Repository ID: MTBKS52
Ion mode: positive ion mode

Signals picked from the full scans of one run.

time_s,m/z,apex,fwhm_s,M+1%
621,382.248,4.1e1,9,-
622,111.989,2.1e1,4,-
622,705.269,5.1e1,4,61
622,425.254,3.5e1,6,-
622,696.327,2.6e1,3,-
622,678.319,2.3e1,11,-
623,141.963,3.7e1,10,-
623,243.202,2.7e1,5,-
623,113.017,1.1e1,14,-
623,366.131,5.3e1,4,-
623,368.121,4.6e1,6,-
623,516.284,2.0e1,3,-
624,405.316,3.8e1,15,-
624,143.963,2.0e1,14,-
624,453.213,1.1e1,9,-
624,781.225,1.1e1,5,-
625,184.980,2.2e1,6,-
625,186.953,3.4e1,14,-
625,115.969,2.2e1,6,-
625,135.122,1.3e1,5,-
626,452.227,2.7e1,5,-
626,376.288,2.6e1,5,-
626,102.018,1.3e1,6,-
627,412.187,2.2e1,5,-
627,240.091,1.3e1,7,-
627,145.926,1.3e1,3,-
627,337.224,2.7e1,4,-
627,111.525,1.4e1,5,-
627,182.975,1.2e1,4,-
628,141.958,3.4e1,5,-
628,112.519,1.1e1,7,-
628,128.953,3.7e1,10,-
628,184.984,2.0e1,5,-
629,425.264,2.9e1,7,-
629,139.987,2.8e1,14,-
630,130.968,3.2e1,5,-
630,159.967,1.3e1,4,-
630,286.609,1.3e1,6,-
631,130.970,3.7e1,17,-
631,569.191,2.5e1,3,-
632,241.878,1.5e1,6,-
632,453.219,1.2e1,5,-
632,595.244,3.2e1,5,-
632,366.126,2.3e1,4,-
632,139.992,2.3e1,8,-
632,130.015,1.5e1,4,-
633,492.242,6.1e1,3,-
633,186.958,3.5e1,5,-
633,540.264,3.3e1,3,-
633,128.957,2.5e1,4,-
633,367.631,1.9e1,5,-
633,112.519,1.1e1,2,-
633,279.218,1.1e1,5,-
634,141.962,3.5e1,8,-
634,696.357,2.3e1,7,-
634,309.202,1.8e1,6,-
634,708.347,1.6e1,4,-
634,468.290,2.2e1,5,-
635,101.073,1.3e1,7,-
635,115.968,2.7e1,10,-
635,633.234,1.7e1,2,-
636,130.973,3.2e1,3,-
636,154.986,1.5e1,4,-
637,695.355,7.2e1,8,-
637,516.282,1.2e1,3,-
637,577.239,2.5e1,6,-
637,143.960,1.6e1,4,-
637,734.249,1.1e1,5,-
638,158.002,2.9e1,6,-
638,366.122,2.8e1,6,-
638,275.192,2.6e1,10,-
638,733.230,2.4e1,6,-
638,571.200,1.6e1,4,-
638,497.274,4.2e1,6,-
638,368.123,3.4e1,9,-
638,293.202,2.0e1,10,-
638,102.022,1.2e1,3,-
638,490.250,1.1e1,5,-
639,336.242,3.8e1,9,-
639,367.626,2.4e1,5,-
639,704.785,1.8e1,5,-
639,184.979,1.6e1,7,-
639,705.272,3.4e1,7,62
639,673.236,1.5e1,4,-
639,112.522,1.1e1,3,-
639,493.249,1.1e1,5,-
640,477.250,5.9e1,6,-
640,572.195,1.3e1,3,-
641,617.202,2.9e1,6,-
641,110.022,3.2e1,48,-
642,492.248,3.4e1,6,-
642,186.954,2.7e1,11,-
643,452.217,2.0e1,3,-
643,140.994,1.6e1,6,-
643,159.963,1.3e1,3,-
644,154.987,1.7e1,6,-
644,139.991,2.9e1,5,-
644,241.875,1.8e1,5,-
645,184.987,2.6e1,5,-
645,492.240,3.1e1,4,-
645,275.198,1.7e1,5,-
646,520.266,6.5e1,3,-
646,100.513,2.8e1,35,-
646,111.985,1.4e1,4,-
646,102.018,1.2e1,7,-
647,353.251,1.2e1,4,-
647,492.234,2.3e1,4,-
647,540.271,2.2e1,9,-
648,130.969,2.9e1,33,-
649,521.233,1.6e1,5,-
650,113.018,1.3e1,16,-
651,115.970,2.5e1,8,-
652,520.225,3.8e1,6,-
652,115.966,2.1e1,15,-
653,141.960,4.3e1,7,-
653,145.946,1.4e1,4,-
655,111.986,1.6e1,5,-
655,113.965,3.5e1,8,-
656,141.964,4.6e1,17,-
657,111.522,2.3e1,8,-
657,184.982,2.3e1,11,-
658,279.222,2.5e1,5,-
658,143.959,2.2e1,10,-
658,112.522,1.4e1,4,-
660,140.992,1.6e1,4,-
660,158.960,6.3e1,32,-
660,331.120,2.4e1,4,-
660,130.966,2.4e1,4,-
660,317.194,1.7e1,6,-
661,143.964,2.1e1,6,-
661,333.120,2.0e1,4,-
661,139.991,3.2e1,25,-
661,701.314,2.7e1,6,-
662,351.129,2.2e1,2,-
662,111.987,1.5e1,7,-
662,696.363,1.2e1,6,-
663,259.192,2.0e1,7,-
664,558.116,2.7e1,6,-
664,154.990,1.6e1,4,-
665,158.964,5.5e1,5,-
665,1009.398,2.0e1,7,-
665,506.231,3.9e1,6,-
665,115.967,1.8e1,9,-
666,470.216,1.3e1,6,-
666,112.518,1.3e1,4,-
666,702.306,1.2e1,5,-
667,335.243,2.7e1,5,-
667,113.020,1.7e1,8,-
667,335.235,1.7e1,5,-
667,130.006,1.4e1,3,-
668,528.201,3.0e1,6,-
668,461.166,1.4e1,5,-
669,128.953,2.5e1,13,-
669,467.095,1.6e1,4,-
670,1009.435,3.0e1,7,-
671,982.455,5.4e1,6,-
671,1009.413,2.5e1,7,-
671,471.125,2.1e1,4,-
671,983.432,2.7e1,5,-
671,113.016,1.8e1,7,-
671,1078.395,1.5e1,4,-
672,1024.498,3.6e1,2,-
672,111.523,2.5e1,7,-
672,338.260,3.0e1,4,-
672,997.531,1.9e1,6,-
672,112.516,1.2e1,6,-
673,500.241,3.2e1,11,-
673,558.141,2.7e1,3,-
673,184.070,1.5e1,4,-
674,335.152,2.5e1,4,-
674,642.205,1.1e1,6,-
675,492.279,3.8e1,10,-
675,581.236,3.0e1,4,-
675,287.619,2.9e1,8,-
675,140.999,1.1e1,3,-
675,998.514,1.7e1,5,-
675,471.144,1.5e1,3,-
676,500.231,3.3e1,5,-
676,130.011,1.7e1,5,-
676,580.240,6.7e1,6,-
677,1056.507,3.8e1,6,-
677,497.276,7.3e1,3,-
677,538.265,6.3e1,10,-
677,515.279,1.6e1,4,-
678,548.259,1.7e1,5,-
678,140.994,1.6e1,6,-
678,261.211,4.9e1,4,-
678,545.744,1.2e1,6,-
679,1039.574,1.8e1,3,-
679,112.521,1.7e1,12,-
679,111.984,1.6e1,4,-
679,412.183,5.0e1,10,-
679,619.213,3.8e1,10,-
679,701.310,3.5e1,3,47
679,287.114,1.7e1,5,-
679,549.250,1.1e1,3,-
680,596.271,3.7e1,12,-
680,141.961,3.5e1,13,-
680,498.287,2.5e1,3,-
680,1151.413,1.5e1,7,-
680,560.345,3.0e1,5,-
680,636.169,2.9e1,3,-
680,562.239,2.5e1,9,-
681,633.153,6.8e1,11,-
681,634.148,2.9e1,7,-
681,130.967,1.6e1,5,-
681,632.143,5.0e1,5,-
682,561.225,5.6e1,5,-
682,601.222,5.4e1,7,-
682,140.998,1.3e1,6,-
683,511.238,2.2e1,8,-
683,243.205,1.2e1,5,-
683,568.197,2.2e1,5,-
683,515.291,1.1e1,3,-
684,354.250,5.6e1,7,-
684,532.318,4.1e1,4,-
684,113.967,3.8e1,54,-
684,1051.514,1.6e1,5,-
684,259.194,1.5e1,5,-
684,113.019,1.2e1,8,-
684,115.969,2.3e1,9,-
684,596.277,1.3e1,2,-
685,469.205,4.5e1,5,-
685,992.516,1.8e1,5,-
685,143.959,1.8e1,3,-
686,333.230,7.2e1,6,-
686,507.234,7.1e1,6,-
686,701.315,3.2e1,7,-
686,111.524,2.8e1,18,-
686,460.253,4.3e1,4,-
686,275.188,2.6e1,6,-
687,482.290,3.8e1,6,-
687,336.242,6.6e1,7,-
687,101.076,1.3e1,5,-
688,508.242,2.6e1,5,-
688,113.018,1.5e1,3,-
688,337.151,1.1e1,4,-
689,531.217,1.6e1,4,-
689,452.213,6.0e1,7,26
689,110.019,2.4e1,7,-
689,287.612,1.9e1,5,-
690,143.961,1.7e1,3,-
690,528.212,1.6e1,7,-
690,470.117,1.3e1,5,-
690,579.231,5.5e1,5,-
691,480.266,6.7e1,8,-
691,561.149,3.3e1,6,-
691,139.989,2.9e1,8,-
692,480.261,7.2e1,5,-
692,984.457,2.3e1,3,-
692,293.193,1.1e1,5,-
692,560.137,2.0e1,6,-
692,130.012,1.7e1,10,-
692,1082.410,1.1e1,6,-
693,505.216,3.1e1,4,-
693,184.984,2.0e1,4,-
693,1057.527,1.5e1,3,-
693,524.741,1.4e1,6,-
693,529.219,5.0e1,10,34
693,553.234,2.1e1,4,-
694,532.311,7.2e1,9,-
694,560.337,5.9e1,4,-
694,489.226,5.4e1,8,-
694,530.203,2.1e1,4,-
694,546.322,4.9e1,6,-
694,412.183,2.7e1,5,-
694,288.619,2.5e1,3,-
695,452.207,5.1e1,6,-
695,569.206,2.6e1,6,-
695,143.963,1.8e1,4,-
695,269.162,1.5e1,5,-
695,355.268,1.3e1,6,-
695,512.213,1.1e1,5,-
695,141.962,4.1e1,10,-
696,287.110,1.3e1,5,-
696,560.331,2.7e1,4,-
696,128.956,1.8e1,3,-
696,286.108,1.3e1,4,-
697,580.247,3.2e1,8,-
697,355.255,1.8e1,6,-
697,110.019,3.4e1,6,-
697,497.276,3.3e1,11,-
697,158.003,2.9e1,21,-
697,184.979,2.4e1,3,-
697,366.344,1.3e1,7,-
697,637.143,1.2e1,5,-
698,543.729,1.1e1,5,-
698,619.228,4.2e1,7,-
699,354.248,6.7e1,4,-
699,261.211,6.5e1,4,-
699,115.967,2.8e1,8,-
699,130.967,1.9e1,10,-
699,511.217,1.2e1,3,-
700,100.016,1.4e1,5,-
700,145.954,1.6e1,6,-
700,571.194,1.3e1,4,-
701,111.521,2.3e1,11,-
701,113.019,1.6e1,13,-
701,101.071,1.4e1,7,-
702,154.982,1.4e1,3,-
703,141.964,4.6e1,2,-
703,579.259,5.9e1,3,-
703,128.952,1.7e1,6,-
704,653.169,2.0e1,5,-
705,350.136,1.3e1,5,-
705,650.162,1.8e1,6,-
705,101.072,1.6e1,5,-
705,319.209,1.1e1,7,-
706,110.022,3.0e1,11,-
706,651.174,1.7e1,5,-
706,366.357,1.7e1,5,-
707,141.987,2.4e1,4,-
707,100.014,1.6e1,5,-
707,101.078,1.2e1,7,-
708,523.239,4.3e1,6,-
710,839.428,1.1e1,4,-
711,184.979,2.3e1,4,-
711,545.332,1.6e1,4,-
711,529.202,1.2e1,5,-
711,143.959,2.5e1,16,-
711,182.967,2.5e1,2,-
712,113.020,1.8e1,7,-
712,507.233,2.4e1,6,-
713,497.306,2.9e1,5,-
713,140.998,2.8e1,10,-
713,110.020,2.7e1,6,-
713,130.007,1.3e1,5,-
713,253.041,1.2e1,6,-
714,489.233,4.1e1,8,-
714,158.004,2.3e1,9,-
714,113.017,1.7e1,4,-
714,130.968,1.5e1,4,-
715,261.212,3.7e1,6,-
715,455.183,3.2e1,3,-
715,165.988,1.2e1,4,-
716,487.122,1.2e1,6,-
717,489.226,4.5e1,6,-
717,415.195,2.8e1,10,-
717,545.345,1.3e1,2,-
718,139.991,4.2e1,6,-
718,336.257,5.4e1,5,-
718,165.981,1.3e1,6,-
719,138.978,1.1e1,7,-
719,158.960,5.2e1,22,-
720,322.277,1.4e1,8,-
720,139.987,5.0e1,7,-
720,380.309,3.0e1,5,-
720,484.354,2.3e1,10,-
720,100.015,1.3e1,13,-
721,357.246,6.6e1,4,21
721,401.269,6.0e1,9,-
721,445.284,3.2e1,5,-
721,111.524,2.8e1,23,-
721,157.999,2.1e1,5,-
721,141.000,2.2e1,5,-
721,182.965,2.1e1,7,-
723,130.970,1.6e1,9,-
724,440.320,2.8e1,3,-
725,154.984,1.9e1,6,-
725,679.350,1.4e1,3,-
725,476.243,1.3e1,4,-
725,379.279,2.5e1,8,-
725,424.334,2.2e1,6,-
726,110.021,2.4e1,12,-
726,241.878,1.6e1,8,-
727,115.969,2.9e1,18,-
727,161.092,1.2e1,5,-
728,518.286,4.1e1,9,-
728,141.963,5.1e1,6,-
728,161.096,1.4e1,6,-
728,243.873,1.1e1,4,-
729,223.981,1.6e1,8,-
729,128.952,1.6e1,7,-
730,339.274,1.2e1,4,-
730,949.532,1.1e1,3,-
731,579.246,4.9e1,6,-
731,182.966,2.7e1,8,-
731,262.137,2.7e1,4,-
731,140.994,1.9e1,4,-
731,415.267,1.1e1,5,-
732,580.236,1.6e1,5,-
732,223.986,1.4e1,8,-
732,481.269,1.2e1,5,-
732,184.981,4.0e1,17,-
733,115.969,2.8e1,10,-
733,433.212,2.8e1,11,-
734,143.964,2.6e1,4,-
734,240.092,1.6e1,7,-
735,140.996,2.4e1,5,-
735,840.406,1.2e1,5,-
735,113.018,2.3e1,13,-
736,157.999,2.4e1,6,-
736,524.326,3.6e1,6,-
736,110.019,2.4e1,12,-
736,113.017,1.9e1,7,-
736,130.009,1.1e1,4,-
737,137.966,1.3e1,4,-
737,158.963,4.7e1,30,-
737,186.962,3.0e1,5,-
737,182.963,2.0e1,5,-
